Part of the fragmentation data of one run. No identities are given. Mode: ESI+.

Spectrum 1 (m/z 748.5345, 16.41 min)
  243.145 / 45
  393.194 / 12
  486.375 / 22
  563.503 / 35
  564.494 / 30
  565.130 / 12
  607.550 / 19
  608.557 / 13
  705.155 / 14
  748.530 / 999

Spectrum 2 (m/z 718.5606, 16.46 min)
  56.050 / 175
  158.081 / 79
  364.286 / 179
  438.322 / 97
  456.335 / 271
  457.339 / 90
  577.523 / 355
  578.527 / 133
  579.524 / 73
  718.566 / 999

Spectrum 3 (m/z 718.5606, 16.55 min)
  56.050 / 109
  158.080 / 90
  194.100 / 44
  364.284 / 121
  438.319 / 94
  456.331 / 365
  457.332 / 59
  577.517 / 270
  578.523 / 169
  718.559 / 999

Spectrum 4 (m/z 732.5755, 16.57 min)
  213.219 / 15
  236.152 / 67
  257.226 / 10
  276.269 / 13
  470.345 / 62
  480.367 / 19
  496.358 / 16
  498.374 / 25
  577.511 / 13
  732.576 / 999

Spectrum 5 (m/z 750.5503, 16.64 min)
  101.068 / 6
  175.133 / 11
  177.107 / 7
  184.074 / 290
  293.211 / 7
  408.184 / 10
  667.486 / 10
  668.510 / 8
  682.355 / 10
  750.553 / 999

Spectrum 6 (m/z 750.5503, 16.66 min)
  122.105 / 8
  173.084 / 8
  184.074 / 184
  232.130 / 6
  514.372 / 7
  565.515 / 6
  589.488 / 6
  667.491 / 8
  750.551 / 999

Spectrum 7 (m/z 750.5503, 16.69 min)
  84.019 / 7
  86.097 / 7
  95.010 / 6
  184.074 / 110
  320.256 / 17
  496.330 / 27
  524.324 / 8
  570.487 / 8
  667.495 / 10
  750.555 / 999

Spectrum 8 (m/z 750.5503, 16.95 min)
  184.073 / 31
  203.054 / 5
  565.513 / 5
  597.488 / 7
  734.951 / 5
  750.553 / 999

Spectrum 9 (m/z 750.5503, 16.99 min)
  126.135 / 13
  184.076 / 54
  343.225 / 10
  496.326 / 9
  496.378 / 14
  547.464 / 8
  565.511 / 16
  588.493 / 9
  611.509 / 6
  750.553 / 999

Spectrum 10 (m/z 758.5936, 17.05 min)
  60.081 / 32
  184.073 / 274
  236.148 / 49
  350.268 / 40
  496.362 / 32
  498.381 / 32
  575.503 / 750
  576.504 / 265
  577.517 / 95
  758.591 / 999

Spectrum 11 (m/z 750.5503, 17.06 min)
  166.132 / 17
  184.075 / 18
  408.302 / 14
  473.244 / 18
  496.320 / 14
  565.511 / 16
  581.233 / 12
  654.527 / 13
  677.348 / 14
  750.549 / 999

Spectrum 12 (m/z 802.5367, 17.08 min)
  86.098 / 52
  146.982 / 86
  184.074 / 25
  597.492 / 29
  619.473 / 120
  620.477 / 40
  743.470 / 126
  744.470 / 65
  745.478 / 17
  802.542 / 999

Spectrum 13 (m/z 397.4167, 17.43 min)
  57.071 / 32
  71.087 / 32
  83.087 / 13
  125.096 / 28
  131.165 / 17
  186.222 / 161
  199.073 / 13
  242.286 / 91
  243.290 / 22
  397.418 / 999

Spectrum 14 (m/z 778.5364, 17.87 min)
  86.096 / 82
  146.981 / 87
  184.073 / 56
  573.487 / 19
  595.470 / 106
  596.470 / 30
  719.460 / 171
  720.465 / 55
  721.468 / 28
  778.536 / 999

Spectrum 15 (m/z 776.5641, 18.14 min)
  185.041 / 21
  346.271 / 8
  644.997 / 11
  701.874 / 6
  776.565 / 999

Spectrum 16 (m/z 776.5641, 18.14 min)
  86.097 / 60
  146.981 / 60
  184.072 / 26
  496.323 / 22
  595.475 / 17
  596.472 / 25
  596.492 / 22
  614.507 / 21
  615.515 / 21
  776.564 / 999

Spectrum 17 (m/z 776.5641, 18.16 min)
  83.085 / 53
  146.980 / 84
  185.046 / 28
  496.321 / 36
  506.306 / 30
  596.468 / 30
  599.493 / 34
  719.461 / 34
  758.553 / 32
  776.565 / 999

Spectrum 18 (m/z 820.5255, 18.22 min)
  86.096 / 107
  87.099 / 83
  162.954 / 148
  637.464 / 45
  761.454 / 240
  762.458 / 153
  763.443 / 61
  763.480 / 66
  764.451 / 95
  820.527 / 999

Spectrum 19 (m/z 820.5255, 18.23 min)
  86.096 / 839
  162.956 / 999
  164.952 / 271
  599.499 / 109
  637.452 / 122
  638.452 / 40
  761.449 / 384
  762.456 / 83

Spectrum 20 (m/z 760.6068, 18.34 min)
  184.072 / 253
  236.147 / 37
  339.292 / 42
  352.285 / 42
  575.499 / 118
  576.506 / 36
  577.518 / 999
  578.521 / 284
  579.524 / 53
  760.605 / 714

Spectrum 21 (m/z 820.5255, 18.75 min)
  162.955 / 77
  177.112 / 42
  299.957 / 38
  576.509 / 30
  600.517 / 35
  761.449 / 135
  762.455 / 125
  763.452 / 85
  765.476 / 34
  820.524 / 999

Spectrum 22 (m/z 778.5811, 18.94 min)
  184.075 / 999
  778.587 / 916

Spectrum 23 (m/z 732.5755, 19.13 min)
  55.018 / 12
  311.253 / 13
  393.295 / 13
  592.535 / 13
  645.506 / 155
  646.509 / 73
  658.540 / 14
  660.532 / 20
  673.498 / 10
  732.575 / 999

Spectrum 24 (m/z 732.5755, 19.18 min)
  123.116 / 17
  379.302 / 32
  391.285 / 18
  477.344 / 25
  572.467 / 15
  645.507 / 206
  646.510 / 62
  658.536 / 24
  659.542 / 17
  732.576 / 999

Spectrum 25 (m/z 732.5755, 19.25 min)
  59.051 / 52
  177.112 / 46
  184.074 / 26
  467.332 / 49
  476.336 / 26
  645.508 / 277
  646.508 / 55
  646.542 / 33
  673.497 / 38
  732.576 / 999

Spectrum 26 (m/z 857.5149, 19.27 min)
  71.084 / 17
  123.118 / 19
  131.069 / 22
  239.239 / 16
  283.021 / 602
  285.023 / 20
  575.509 / 35
  576.512 / 19
  597.489 / 27
  857.522 / 999

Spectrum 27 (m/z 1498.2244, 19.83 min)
  184.073 / 279
  480.368 / 69
  500.393 / 139
  736.608 / 999
  737.611 / 665
  738.615 / 84
  758.587 / 71
  762.624 / 908
  763.627 / 617
  764.629 / 197

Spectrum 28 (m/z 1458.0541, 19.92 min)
  575.503 / 697
  576.506 / 291
  601.519 / 999
  602.520 / 401
  603.527 / 53
  716.522 / 264
  717.524 / 136
  742.537 / 405
  743.541 / 226
  744.544 / 69

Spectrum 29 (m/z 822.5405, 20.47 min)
  184.071 / 138
  640.491 / 52
  763.473 / 333
  764.482 / 55
  822.541 / 999

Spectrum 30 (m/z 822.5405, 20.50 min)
  162.953 / 46
  224.087 / 142
  763.461 / 94
  764.463 / 206
  765.465 / 105
  822.538 / 999

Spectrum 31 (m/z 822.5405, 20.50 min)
  99.079 / 41
  109.100 / 82
  162.956 / 999
  163.068 / 51
  184.076 / 65
  640.491 / 41
  763.460 / 133
  765.461 / 104

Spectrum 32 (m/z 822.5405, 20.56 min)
  162.956 / 262
  639.471 / 19
  763.467 / 127
  763.836 / 23
  764.469 / 92
  822.539 / 999

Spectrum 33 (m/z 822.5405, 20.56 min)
  57.070 / 93
  87.099 / 138
  144.121 / 44
  162.955 / 999
  163.954 / 101
  601.511 / 64
  640.473 / 35
  764.470 / 34
  822.549 / 48

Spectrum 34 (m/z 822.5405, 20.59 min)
  223.086 / 61
  247.243 / 65
  603.532 / 92
  639.471 / 82
  763.451 / 110
  764.489 / 33
  765.469 / 201
  806.603 / 63
  822.534 / 999

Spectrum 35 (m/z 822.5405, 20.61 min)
  86.096 / 122
  162.956 / 31
  640.474 / 43
  763.345 / 56
  763.470 / 125
  765.469 / 31
  822.539 / 999

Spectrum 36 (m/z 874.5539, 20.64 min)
  623.500 / 87
  624.498 / 47
  747.489 / 98
  806.564 / 999
  806.680 / 91
  807.568 / 967
  807.686 / 22
  807.953 / 32
  808.568 / 133
  874.548 / 307

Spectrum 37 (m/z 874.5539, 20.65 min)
  86.099 / 323
  146.981 / 999
  166.166 / 110
  623.503 / 508
  624.505 / 452
  747.489 / 172
  748.483 / 280
  806.560 / 640
  807.571 / 470
  809.583 / 112

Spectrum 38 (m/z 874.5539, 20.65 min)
  86.094 / 184
  95.083 / 123
  109.101 / 240
  123.116 / 233
  124.998 / 209
  146.981 / 999
  152.150 / 176
  164.149 / 133
  265.255 / 145
  624.495 / 120

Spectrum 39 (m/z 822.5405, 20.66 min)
  135.116 / 98
  540.295 / 48
  632.429 / 92
  763.468 / 424
  764.475 / 90
  764.504 / 37
  764.883 / 27
  765.474 / 190
  766.470 / 120
  822.538 / 999

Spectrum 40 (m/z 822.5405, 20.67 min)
  86.096 / 452
  110.103 / 241
  162.956 / 999
  164.955 / 65
  602.517 / 117
  763.470 / 87
  764.478 / 215
  765.474 / 101
  766.460 / 87

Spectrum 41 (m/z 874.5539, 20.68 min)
  146.983 / 87
  747.493 / 110
  806.565 / 999
  807.016 / 40
  807.570 / 109
  808.446 / 26
  808.569 / 332
  809.563 / 49
  874.562 / 98

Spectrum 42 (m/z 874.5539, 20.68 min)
  67.054 / 228
  81.069 / 127
  86.096 / 183
  87.099 / 51
  95.083 / 161
  109.099 / 55
  121.099 / 61
  146.981 / 999
  266.255 / 27
  601.526 / 40

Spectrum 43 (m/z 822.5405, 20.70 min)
  86.096 / 240
  162.956 / 306
  763.472 / 158
  764.466 / 302
  764.525 / 15
  765.547 / 28
  766.470 / 25
  822.540 / 999

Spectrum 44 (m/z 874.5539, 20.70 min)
  146.978 / 68
  577.523 / 46
  591.361 / 82
  747.488 / 145
  748.491 / 245
  806.563 / 734
  807.567 / 999
  808.569 / 267
  874.556 / 426

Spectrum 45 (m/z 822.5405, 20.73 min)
  86.099 / 86
  162.954 / 198
  224.087 / 152
  250.101 / 95
  641.477 / 133
  646.476 / 117
  763.463 / 336
  765.470 / 121
  817.850 / 89
  822.544 / 999

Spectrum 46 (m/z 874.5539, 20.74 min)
  429.085 / 68
  747.490 / 93
  748.492 / 101
  806.565 / 999
  807.498 / 49
  807.568 / 663
  808.573 / 178
  808.723 / 114
  817.811 / 39
  874.553 / 193

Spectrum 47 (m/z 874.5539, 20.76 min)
  76.871 / 174
  186.082 / 42
  619.445 / 22
  747.511 / 23
  748.109 / 36
  806.570 / 999
  807.565 / 382
  808.573 / 289
  809.566 / 107
  874.553 / 159

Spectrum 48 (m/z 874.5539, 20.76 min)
  86.096 / 370
  98.104 / 139
  146.980 / 999
  441.238 / 184
  623.501 / 594
  624.501 / 243
  747.497 / 366
  748.488 / 424
  806.566 / 419
  807.573 / 540

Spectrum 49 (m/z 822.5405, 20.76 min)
  86.095 / 56
  103.074 / 141
  162.953 / 86
  223.084 / 82
  763.466 / 210
  763.504 / 82
  764.472 / 175
  765.469 / 141
  765.519 / 86
  822.539 / 999

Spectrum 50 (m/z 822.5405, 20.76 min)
  71.086 / 71
  86.094 / 141
  143.115 / 91
  162.956 / 999
  163.955 / 101
  164.951 / 78
  597.490 / 112
  601.520 / 132
  763.464 / 178
  764.462 / 50

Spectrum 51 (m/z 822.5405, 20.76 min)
  71.074 / 202
  81.069 / 308
  86.095 / 999
  95.088 / 154
  162.957 / 90
  247.243 / 251
  275.203 / 48
  641.495 / 347

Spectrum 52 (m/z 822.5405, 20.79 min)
  86.096 / 189
  162.955 / 48
  550.345 / 92
  640.471 / 20
  763.462 / 125
  764.462 / 83
  765.485 / 47
  782.563 / 54
  822.539 / 999

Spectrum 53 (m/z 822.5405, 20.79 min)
  57.070 / 32
  81.069 / 79
  86.097 / 834
  121.101 / 185
  162.955 / 999
  173.131 / 37
  263.236 / 49
  763.472 / 156
  764.477 / 84
  765.460 / 50

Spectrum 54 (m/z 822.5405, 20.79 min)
  56.051 / 341
  67.055 / 174
  84.042 / 202
  86.097 / 999
  100.048 / 47
  109.098 / 53
  135.116 / 207
  143.115 / 176
  150.132 / 261
  162.955 / 478

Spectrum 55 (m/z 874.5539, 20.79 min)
  577.517 / 44
  602.516 / 28
  623.502 / 37
  747.488 / 155
  748.499 / 66
  806.562 / 999
  807.570 / 666
  808.570 / 79
  874.555 / 176

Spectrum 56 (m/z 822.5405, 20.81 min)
  117.091 / 92
  143.120 / 59
  162.955 / 362
  602.515 / 26
  763.461 / 164
  764.472 / 101
  765.471 / 75
  765.498 / 45
  766.472 / 98
  822.539 / 999

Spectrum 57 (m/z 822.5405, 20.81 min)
  71.083 / 136
  86.096 / 747
  162.955 / 999
  163.959 / 369
  164.955 / 142
  314.277 / 189
  639.482 / 97
  641.472 / 59
  763.472 / 576
  822.529 / 56

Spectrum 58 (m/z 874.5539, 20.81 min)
  623.495 / 77
  747.490 / 56
  748.487 / 71
  806.568 / 999
  806.975 / 36
  807.508 / 22
  807.568 / 615
  808.577 / 88
  809.567 / 53
  874.552 / 547

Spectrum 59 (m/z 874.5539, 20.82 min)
  86.096 / 151
  146.981 / 999
  184.074 / 170
  575.499 / 217
  623.500 / 712
  624.502 / 803
  747.494 / 548
  748.493 / 313
  806.564 / 778
  807.568 / 516

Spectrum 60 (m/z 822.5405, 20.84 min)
  184.074 / 82
  223.085 / 180
  283.258 / 72
  309.190 / 55
  639.506 / 13
  763.464 / 143
  764.475 / 173
  765.463 / 122
  766.466 / 33
  822.539 / 999

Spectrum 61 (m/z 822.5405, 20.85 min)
  81.068 / 381
  86.096 / 999
  87.099 / 386
  95.084 / 315
  97.102 / 619
  128.096 / 135
  133.100 / 226
  162.955 / 523
  184.068 / 42

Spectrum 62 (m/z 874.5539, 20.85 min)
  623.508 / 73
  624.490 / 64
  747.493 / 67
  748.511 / 59
  806.502 / 103
  806.565 / 999
  807.570 / 713
  808.572 / 199
  837.244 / 78
  874.555 / 277

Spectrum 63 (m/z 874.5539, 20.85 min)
  95.084 / 376
  146.982 / 768
  601.518 / 610
  623.502 / 999
  624.509 / 452
  747.490 / 337
  748.494 / 454
  806.561 / 805
  807.566 / 455
  808.572 / 294

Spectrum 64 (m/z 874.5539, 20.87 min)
  623.504 / 37
  624.507 / 52
  747.490 / 103
  806.565 / 999
  807.008 / 32
  807.242 / 21
  807.569 / 629
  808.572 / 172
  874.555 / 114

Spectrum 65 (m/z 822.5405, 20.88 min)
  86.096 / 80
  117.094 / 45
  162.953 / 143
  223.085 / 59
  243.210 / 101
  287.200 / 80
  614.486 / 67
  763.470 / 148
  764.474 / 68
  822.540 / 999

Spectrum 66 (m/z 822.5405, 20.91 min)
  133.084 / 126
  162.954 / 63
  183.136 / 33
  248.064 / 95
  505.350 / 54
  531.402 / 81
  639.465 / 89
  763.464 / 236
  764.473 / 191
  822.539 / 999

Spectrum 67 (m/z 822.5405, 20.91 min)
  57.069 / 286
  71.064 / 219
  80.057 / 191
  83.048 / 97
  86.096 / 999
  87.046 / 75
  128.092 / 156
  135.116 / 42
  159.081 / 75
  162.957 / 153

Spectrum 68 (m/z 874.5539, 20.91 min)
  623.507 / 80
  747.511 / 118
  806.569 / 999
  807.569 / 659
  808.570 / 134
  809.455 / 22
  809.578 / 107
  859.623 / 46
  874.560 / 235

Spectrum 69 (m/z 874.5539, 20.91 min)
  86.097 / 526
  146.982 / 622
  602.515 / 377
  623.499 / 999
  624.501 / 574
  625.508 / 342
  747.493 / 530
  748.491 / 506
  806.565 / 730
  807.570 / 314

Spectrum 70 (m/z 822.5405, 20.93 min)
  79.053 / 266
  81.071 / 191
  86.096 / 999
  95.084 / 173
  97.102 / 286
  124.999 / 245
  134.089 / 84
  162.958 / 111
  164.954 / 90
  223.084 / 185

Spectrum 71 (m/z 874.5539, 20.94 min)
  86.096 / 93
  146.981 / 51
  345.272 / 87
  531.440 / 52
  543.415 / 70
  747.493 / 213
  806.565 / 999
  807.570 / 634
  808.572 / 117
  874.552 / 302

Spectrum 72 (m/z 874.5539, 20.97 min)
  146.983 / 87
  747.493 / 101
  748.493 / 63
  806.462 / 54
  806.565 / 999
  807.574 / 373
  808.570 / 154
  809.583 / 48
  846.600 / 55
  874.556 / 380

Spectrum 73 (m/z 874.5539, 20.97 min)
  86.096 / 404
  87.100 / 174
  104.106 / 277
  146.981 / 748
  623.499 / 752
  624.500 / 365
  747.490 / 965
  748.495 / 238
  806.565 / 999
  807.569 / 786

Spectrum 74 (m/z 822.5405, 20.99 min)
  86.096 / 155
  87.101 / 86
  143.116 / 30
  162.955 / 137
  663.624 / 56
  762.581 / 33
  763.469 / 109
  764.478 / 71
  765.479 / 54
  822.540 / 999

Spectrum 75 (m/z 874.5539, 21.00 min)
  83.085 / 78
  86.097 / 76
  146.983 / 147
  601.518 / 54
  747.493 / 50
  806.566 / 999
  807.570 / 661
  808.568 / 224
  810.582 / 47
  874.552 / 623

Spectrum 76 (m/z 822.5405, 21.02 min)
  86.096 / 320
  143.116 / 233
  162.954 / 72
  283.264 / 50
  435.064 / 62
  575.498 / 105
  763.470 / 294
  764.464 / 170
  786.035 / 143
  822.539 / 999

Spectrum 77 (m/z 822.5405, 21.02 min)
  71.073 / 363
  86.097 / 999
  87.099 / 360
  97.100 / 329
  146.982 / 258
  149.131 / 189
  162.954 / 601
  163.958 / 221
  184.074 / 578
  568.465 / 306

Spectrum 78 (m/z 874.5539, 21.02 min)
  261.217 / 67
  623.492 / 111
  747.501 / 56
  806.565 / 999
  807.569 / 299
  807.617 / 76
  808.369 / 43
  808.576 / 64
  809.583 / 110
  874.557 / 281

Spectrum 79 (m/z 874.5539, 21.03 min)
  86.095 / 248
  146.982 / 999
  177.114 / 114
  601.513 / 142
  623.498 / 719
  625.504 / 233
  747.493 / 368
  748.492 / 334
  806.565 / 466
  807.570 / 244

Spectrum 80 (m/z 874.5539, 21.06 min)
  146.982 / 70
  317.242 / 71
  631.493 / 69
  669.436 / 58
  747.494 / 130
  806.569 / 999
  807.568 / 479
  808.579 / 72
  809.563 / 43
  874.551 / 205

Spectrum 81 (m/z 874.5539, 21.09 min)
  100.088 / 120
  321.224 / 56
  623.503 / 125
  747.497 / 52
  748.492 / 66
  772.606 / 52
  806.565 / 999
  807.568 / 729
  808.572 / 140
  874.556 / 228

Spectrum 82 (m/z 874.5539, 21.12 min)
  146.979 / 80
  564.497 / 40
  575.505 / 44
  623.492 / 56
  747.495 / 124
  806.568 / 999
  807.567 / 415
  808.575 / 123
  809.574 / 62
  874.552 / 312

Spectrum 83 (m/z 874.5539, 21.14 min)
  146.980 / 90
  175.146 / 117
  601.514 / 44
  726.886 / 55
  747.494 / 87
  748.501 / 184
  806.566 / 999
  807.570 / 772
  808.575 / 343
  874.554 / 368

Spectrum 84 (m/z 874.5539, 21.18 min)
  113.095 / 97
  184.073 / 54
  198.085 / 72
  747.499 / 68
  772.609 / 44
  806.566 / 999
  807.565 / 357
  808.566 / 167
  809.580 / 100
  874.551 / 92

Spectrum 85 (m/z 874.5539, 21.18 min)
  86.096 / 244
  146.982 / 824
  465.236 / 177
  601.519 / 141
  623.500 / 999
  624.503 / 286
  747.495 / 335
  748.488 / 210
  806.562 / 261
  807.572 / 172

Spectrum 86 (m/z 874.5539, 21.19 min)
  259.204 / 48
  602.523 / 84
  604.462 / 59
  747.489 / 39
  748.494 / 36
  771.616 / 43
  806.567 / 999
  807.566 / 574
  808.575 / 172
  874.558 / 358

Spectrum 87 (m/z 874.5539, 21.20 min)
  86.096 / 405
  146.982 / 200
  601.513 / 208
  623.499 / 999
  624.504 / 186
  747.491 / 468
  748.503 / 244
  806.566 / 425
  807.573 / 193
  808.570 / 259

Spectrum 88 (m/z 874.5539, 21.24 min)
  86.096 / 420
  146.982 / 999
  147.114 / 161
  602.519 / 211
  623.500 / 763
  624.506 / 297
  747.489 / 606
  748.491 / 367
  806.564 / 925
  807.570 / 343

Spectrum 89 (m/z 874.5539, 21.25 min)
  281.049 / 42
  331.262 / 50
  623.506 / 73
  747.495 / 51
  748.492 / 107
  806.567 / 999
  807.575 / 488
  807.933 / 57
  808.575 / 88
  874.555 / 237

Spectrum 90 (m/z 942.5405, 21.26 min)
  337.273 / 125
  747.501 / 111
  806.565 / 999
  807.572 / 482
  808.567 / 217
  809.567 / 86
  841.651 / 100
  875.542 / 74
  875.703 / 71
  942.544 / 246

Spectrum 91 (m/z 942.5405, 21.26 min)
  67.055 / 388
  109.099 / 374
  146.981 / 999
  263.231 / 312
  601.513 / 430
  623.498 / 691
  624.492 / 345
  747.491 / 740
  748.495 / 724
  806.567 / 744

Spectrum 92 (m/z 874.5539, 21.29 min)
  485.357 / 50
  747.494 / 78
  748.496 / 48
  806.489 / 39
  806.565 / 999
  807.449 / 50
  807.572 / 642
  808.572 / 202
  809.578 / 77
  874.559 / 112

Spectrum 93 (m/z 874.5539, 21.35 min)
  146.980 / 89
  425.447 / 72
  453.477 / 173
  454.483 / 48
  623.499 / 104
  748.492 / 47
  806.567 / 999
  807.569 / 546
  808.573 / 89
  874.560 / 321

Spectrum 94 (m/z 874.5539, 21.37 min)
  453.470 / 39
  609.473 / 64
  747.490 / 65
  806.556 / 999
  806.968 / 35
  807.558 / 509
  808.561 / 145
  818.487 / 41
  860.600 / 56
  874.542 / 308

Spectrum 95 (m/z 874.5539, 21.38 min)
  89.058 / 101
  101.070 / 101
  146.980 / 999
  149.131 / 122
  623.495 / 465
  624.498 / 247
  747.488 / 221
  749.496 / 104
  806.560 / 384
  807.554 / 182

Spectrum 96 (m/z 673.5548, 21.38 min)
  69.069 / 73
  99.112 / 61
  163.145 / 80
  173.096 / 143
  175.109 / 175
  176.109 / 52
  183.115 / 57
  393.312 / 999
  394.313 / 523
  673.545 / 48

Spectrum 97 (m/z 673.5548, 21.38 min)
  57.070 / 83
  69.069 / 105
  81.069 / 65
  83.085 / 63
  171.076 / 85
  173.093 / 999
  175.107 / 109
  211.110 / 66
  393.313 / 81
  394.313 / 76

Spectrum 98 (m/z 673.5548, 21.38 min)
  55.053 / 97
  57.069 / 78
  69.068 / 195
  79.052 / 82
  81.068 / 101
  83.082 / 65
  173.094 / 999
  174.097 / 447
  175.109 / 135
  187.110 / 86

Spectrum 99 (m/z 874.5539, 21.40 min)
  135.117 / 123
  146.978 / 48
  623.500 / 149
  630.444 / 45
  747.489 / 187
  806.566 / 999
  807.568 / 501
  808.573 / 232
  809.690 / 51
  874.550 / 130

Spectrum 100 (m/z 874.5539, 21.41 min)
  86.097 / 525
  97.102 / 201
  146.982 / 999
  425.444 / 399
  623.500 / 849
  624.504 / 470
  747.494 / 870
  748.491 / 397
  806.566 / 784
  807.569 / 678

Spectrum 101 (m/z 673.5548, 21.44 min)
  121.099 / 40
  173.096 / 333
  211.109 / 44
  215.145 / 36
  267.174 / 62
  393.316 / 999
  394.319 / 319
  395.323 / 38
  606.447 / 36
  673.556 / 60

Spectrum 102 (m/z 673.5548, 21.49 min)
  55.054 / 35
  69.070 / 51
  83.084 / 35
  173.096 / 145
  174.100 / 34
  269.190 / 36
  393.315 / 999
  394.317 / 306
  395.322 / 80
  673.552 / 89

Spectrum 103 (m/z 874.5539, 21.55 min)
  86.096 / 55
  193.121 / 50
  520.329 / 36
  547.469 / 94
  747.494 / 127
  748.491 / 61
  806.568 / 999
  807.568 / 416
  808.568 / 161
  874.551 / 199

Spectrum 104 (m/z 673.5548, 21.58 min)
  69.070 / 58
  81.068 / 66
  83.085 / 150
  173.096 / 169
  174.100 / 244
  175.109 / 95
  178.095 / 60
  393.314 / 999
  394.317 / 441
  673.551 / 128

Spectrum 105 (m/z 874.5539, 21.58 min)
  507.784 / 43
  576.499 / 44
  624.513 / 43
  748.491 / 56
  806.565 / 999
  807.567 / 414
  807.616 / 96
  808.577 / 175
  809.576 / 53
  874.553 / 108

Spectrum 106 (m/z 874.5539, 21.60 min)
  146.983 / 63
  321.271 / 71
  623.500 / 71
  747.490 / 132
  748.493 / 53
  806.569 / 999
  807.571 / 704
  808.574 / 113
  809.580 / 79
  874.556 / 251

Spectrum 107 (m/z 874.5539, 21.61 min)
  86.096 / 345
  123.116 / 159
  146.981 / 999
  601.512 / 371
  623.499 / 672
  624.501 / 753
  747.492 / 526
  748.495 / 278
  806.566 / 515
  807.567 / 493

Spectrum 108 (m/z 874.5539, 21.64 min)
  86.095 / 168
  146.978 / 97
  479.376 / 57
  603.531 / 58
  747.498 / 93
  806.565 / 999
  806.706 / 73
  807.567 / 918
  808.572 / 150
  874.555 / 257

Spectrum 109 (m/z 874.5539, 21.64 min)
  86.097 / 150
  87.043 / 145
  146.981 / 999
  601.515 / 153
  623.499 / 741
  624.503 / 511
  747.491 / 635
  748.495 / 260
  806.570 / 443
  807.573 / 127

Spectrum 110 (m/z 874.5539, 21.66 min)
  393.238 / 118
  434.331 / 84
  543.364 / 107
  601.515 / 88
  623.499 / 110
  747.497 / 154
  806.567 / 999
  807.570 / 920
  808.572 / 173
  874.553 / 337

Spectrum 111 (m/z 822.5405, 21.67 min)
  84.042 / 147
  86.096 / 151
  143.117 / 242
  162.956 / 110
  221.066 / 114
  223.080 / 114
  506.349 / 89
  763.468 / 85
  764.465 / 77
  822.540 / 999

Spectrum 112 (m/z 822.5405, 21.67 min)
  72.075 / 158
  86.097 / 280
  110.103 / 95
  135.116 / 96
  143.117 / 183
  162.955 / 999
  230.991 / 92
  329.248 / 113
  521.347 / 176
  763.463 / 182

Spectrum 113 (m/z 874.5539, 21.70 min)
  74.096 / 53
  264.241 / 62
  623.490 / 50
  747.491 / 154
  806.566 / 999
  807.569 / 605
  808.580 / 125
  808.734 / 35
  809.582 / 76
  874.553 / 182

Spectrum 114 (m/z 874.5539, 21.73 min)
  59.048 / 71
  84.079 / 108
  86.096 / 66
  277.218 / 33
  747.486 / 105
  806.566 / 999
  807.570 / 839
  808.571 / 211
  809.573 / 50
  874.550 / 496

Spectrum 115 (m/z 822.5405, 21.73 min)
  86.095 / 117
  143.117 / 104
  162.955 / 79
  602.533 / 37
  639.483 / 44
  718.526 / 43
  763.465 / 214
  764.470 / 109
  765.467 / 42
  822.540 / 999

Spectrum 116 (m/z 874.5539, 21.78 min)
  289.182 / 51
  431.078 / 74
  526.323 / 66
  601.517 / 43
  623.503 / 89
  747.490 / 120
  806.568 / 999
  807.572 / 684
  808.573 / 236
  874.548 / 300

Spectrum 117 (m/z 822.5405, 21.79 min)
  143.118 / 90
  162.957 / 20
  314.254 / 71
  602.520 / 28
  695.502 / 42
  763.469 / 103
  764.468 / 114
  782.554 / 34
  788.757 / 23
  822.541 / 999

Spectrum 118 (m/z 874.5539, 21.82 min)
  86.096 / 129
  146.983 / 96
  575.502 / 90
  578.526 / 83
  623.493 / 98
  632.444 / 49
  806.564 / 999
  807.570 / 820
  808.568 / 460
  874.551 / 249

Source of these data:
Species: Tolypocladium inflatum
MS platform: 6545 Q-TOF LC/MS
Preparation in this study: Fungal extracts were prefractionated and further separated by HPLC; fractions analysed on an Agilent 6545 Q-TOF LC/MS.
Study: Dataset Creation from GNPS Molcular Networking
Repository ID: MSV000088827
